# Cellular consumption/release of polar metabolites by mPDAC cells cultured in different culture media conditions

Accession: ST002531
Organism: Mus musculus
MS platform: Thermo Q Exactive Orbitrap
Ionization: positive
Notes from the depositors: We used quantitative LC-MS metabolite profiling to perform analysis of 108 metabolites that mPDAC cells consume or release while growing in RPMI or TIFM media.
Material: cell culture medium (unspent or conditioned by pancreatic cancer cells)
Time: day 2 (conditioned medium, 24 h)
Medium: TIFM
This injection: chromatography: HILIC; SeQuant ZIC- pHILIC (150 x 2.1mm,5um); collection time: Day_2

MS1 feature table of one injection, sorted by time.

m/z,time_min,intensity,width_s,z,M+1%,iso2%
263.014,11.04,5.0e5,11,-,-,-
185.991,11.04,2.9e5,8,-,-,-
159.512,11.04,2.4e5,8,-,-,-
377.147,11.04,2.2e5,14,-,-,-
257.150,11.04,2.0e5,14,-,-,-
123.041,11.04,1.8e5,17,-,-,-
265.101,11.04,1.6e5,10,-,-,-
553.844,11.04,1.6e5,10,-,-,-
226.181,11.04,1.1e5,31,-,-,-
167.022,11.04,9.8e4,11,-,-,-
212.105,11.04,9.2e4,13,-,-,-
271.028,11.06,3.0e5,12,-,-,-
240.128,11.06,2.7e5,13,-,-,-
271.182,11.06,1.8e5,8,-,-,-
241.986,11.06,1.5e5,6,-,-,-
110.072,11.06,1.3e5,7,-,-,-
253.009,11.06,1.1e5,8,-,-,-
85.192,11.06,6.6e4,10,-,-,-
240.168,11.08,3.7e5,6,-,-,-
191.111,11.08,2.2e5,25,-,-,-
318.199,11.08,1.8e5,13,-,-,-
314.215,11.08,1.4e5,8,-,-,-
423.999,11.08,1.1e5,10,-,-,-
363.167,11.08,5.8e4,14,-,-,-
288.177,11.10,6.9e5,10,-,-,-
139.098,11.10,6.0e5,29,-,-,-
205.035,11.10,2.7e5,13,-,-,-
424.031,11.10,1.9e5,7,-,-,-
343.013,11.10,1.6e5,5,-,-,-
271.135,11.10,1.6e5,17,-,-,-
250.989,11.10,1.2e5,8,-,-,-
139.051,11.10,9.1e4,18,-,-,-
163.108,11.10,8.6e4,19,-,-,-
349.213,11.10,8.1e4,12,-,-,-
201.088,11.10,7.7e4,38,-,-,-
160.080,11.10,7.3e4,10,-,-,-
235.093,11.12,9.2e5,7,-,-,-
164.009,11.12,6.0e5,13,-,-,-
305.028,11.12,4.1e5,11,-,-,-
262.052,11.12,4.0e5,6,-,-,-
266.110,11.12,4.0e5,12,-,-,-
400.245,11.12,1.6e5,22,-,-,-
251.042,11.12,1.5e5,11,-,-,-
327.010,11.12,1.4e5,7,-,-,-
167.013,11.12,9.5e4,10,-,-,-
242.159,11.12,8.9e4,10,-,-,-
174.088,11.12,8.5e4,8,-,-,-
146.082,11.12,8.1e4,19,-,-,-
268.105,11.12,6.9e4,8,-,-,-
283.046,11.14,7.6e5,11,-,-,-
220.004,11.14,5.0e5,6,-,-,-
243.120,11.14,3.3e5,7,-,-,-
424.065,11.14,2.1e5,6,-,-,-
212.106,11.14,1.5e5,12,-,-,-
140.082,11.14,1.4e5,30,-,-,-
353.115,11.14,1.2e5,10,-,-,-
422.979,11.14,1.2e5,7,-,-,-
230.140,11.14,9.8e4,176,-,-,-
383.218,11.14,8.6e4,10,-,-,-
440.386,11.14,7.4e4,14,-,-,-
321.151,11.14,6.3e4,12,-,-,-
238.060,11.14,5.9e4,7,-,-,-
306.132,11.16,1.7e5,7,-,-,-
248.054,11.16,1.5e5,17,-,-,-
262.104,11.16,1.4e5,7,-,-,-
372.046,11.16,9.8e4,11,-,-,-
140.038,11.16,7.6e4,8,-,-,-
112.087,11.16,7.4e4,14,-,-,-
187.108,11.16,7.4e4,11,-,-,-
141.079,11.16,5.5e4,46,-,-,-
100.076,11.16,5.1e4,69,-,-,-
165.114,11.18,1.6e5,202,-,-,-
299.971,11.18,1.4e5,8,-,-,-
401.919,11.18,1.2e5,7,-,-,-
283.968,11.18,1.0e5,8,-,-,-
261.986,11.18,8.3e4,10,-,-,-
479.922,11.18,6.0e4,7,-,-,-
256.176,11.18,5.0e4,5,-,-,-
163.098,11.20,3.0e5,24,-,-,-
499.896,11.20,8.2e4,5,-,-,-
344.229,11.20,7.0e4,8,-,-,-
104.130,11.20,7.0e4,10,-,-,-
136.097,11.20,5.6e4,47,-,-,-
138.092,11.20,5.5e4,13,-,-,-
438.380,11.20,5.5e4,23,-,-,-
379.937,11.22,1.7e5,7,-,-,-
176.962,11.22,5.6e4,13,-,-,-
338.077,11.22,5.4e4,10,-,-,-
335.017,11.22,5.3e4,6,-,-,-
555.917,11.22,4.7e4,8,-,-,-
388.343,11.22,4.5e4,14,-,-,-
647.460,11.22,4.2e4,45,-,-,-
371.151,11.22,4.1e4,17,-,-,-
481.886,11.24,1.0e5,8,-,-,-
213.016,11.24,6.4e4,8,-,-,-
256.929,11.24,5.5e4,16,-,-,-
231.125,11.24,3.8e4,7,-,-,-
459.904,11.26,2.2e5,8,-,-,-
676.752,11.26,5.3e4,12,-,-,-
460.869,11.26,4.2e4,12,-,-,-
